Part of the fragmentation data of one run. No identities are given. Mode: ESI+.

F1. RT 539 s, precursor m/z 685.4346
685.434 100
184.074 47
165.094 6
608.400 3
496.281 3
348.236 3
277.184 2
118.088 2
196.068 2
295.112 2
121.064 2
121.103 2
181.077 2
625.428 2
387.219 2
330.156 2
407.140 2
388.078 2

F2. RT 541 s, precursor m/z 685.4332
184.074 100
685.435 72
311.044 5
135.121 5
181.084 5
104.103 5
205.164 4
609.397 4
153.048 4
682.471 4
219.132 4
365.188 4
299.267 4
253.144 4
576.893 4
153.121 4
168.069 4
495.096 4

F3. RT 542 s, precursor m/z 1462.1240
760.583 100
734.570 62
735.568 30
761.584 28
720.591 12
736.576 7
184.072 7
762.596 7
721.616 4
746.616 4
748.610 3
756.545 3
722.598 3
746.564 3
758.609 3
184.052 3
795.620 3
797.610 3

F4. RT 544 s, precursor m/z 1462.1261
760.587 100
734.566 76
761.584 62
735.570 49
184.073 31
721.594 15
762.600 14
720.599 13
744.588 11
736.571 9
746.595 9
763.599 5
366.140 5
718.539 5
392.287 5
732.542 5
796.629 5
756.544 4

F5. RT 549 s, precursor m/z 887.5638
627.533 100
629.551 54
628.543 43
341.303 39
184.076 35
283.017 13
203.178 11
630.553 11
185.077 9
342.313 8
163.145 7
343.261 7
195.065 7
770.600 6
885.638 6
744.615 6
524.397 6
631.575 6

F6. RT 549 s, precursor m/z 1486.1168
760.586 100
734.569 62
761.587 47
735.575 25
762.594 19
184.072 11
786.600 9
788.617 8
756.554 7
736.575 7
782.567 6
1482.155 6
787.594 5
746.599 5
744.589 5
734.642 5
1483.180 5
702.549 4

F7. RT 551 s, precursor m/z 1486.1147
760.585 100
734.567 49
761.588 49
735.568 31
762.588 20
786.598 11
1482.180 7
736.571 6
763.601 6
787.598 5
184.069 5
782.556 5
757.560 4
1481.193 4
732.588 3
756.553 3
746.595 3
725.542 3

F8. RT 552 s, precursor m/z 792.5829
184.073 100
605.549 23
606.552 11
185.076 8
789.618 5
788.614 4
186.077 4
733.516 3
607.557 3
735.529 3
792.590 3
790.625 2
265.251 1
146.982 1
604.534 1
603.533 1
125.000 1
341.301 1

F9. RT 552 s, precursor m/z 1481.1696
734.569 100
760.583 96
735.570 46
1481.165 37
761.586 32
184.074 23
746.610 14
780.577 9
762.583 9
753.550 8
720.596 8
752.550 7
756.555 7
736.584 6
724.545 6
1479.156 6
721.604 6
782.586 6

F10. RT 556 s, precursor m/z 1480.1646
734.568 100
760.582 78
1480.171 57
735.570 40
761.592 27
184.071 22
703.576 19
1478.150 14
746.611 10
704.570 10
748.619 9
775.636 9
724.510 8
752.552 8
756.558 8
774.630 8
720.592 7
762.596 7

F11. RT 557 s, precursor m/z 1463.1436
760.582 100
761.586 62
734.570 50
735.566 36
1463.161 31
762.594 27
703.579 24
184.072 23
720.589 19
736.577 14
704.575 9
756.574 7
746.604 6
705.566 6
719.581 5
737.575 4
747.611 4
782.566 4

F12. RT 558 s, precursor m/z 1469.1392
720.589 100
184.071 65
746.614 52
1466.186 52
721.590 43
1469.121 38
760.588 35
735.581 33
725.551 27
734.573 26
736.572 24
703.573 22
1467.184 21
1465.153 21
747.586 18
770.602 16
605.553 16
763.590 13

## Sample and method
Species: Homo sapiens
Instrument: maXis
Extract: ethyl acetate and methanol
Material: sputum
Clinical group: cystic fibrosis
Method: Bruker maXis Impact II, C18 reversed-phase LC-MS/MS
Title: Longitudinal CF Sputum Samples
Repository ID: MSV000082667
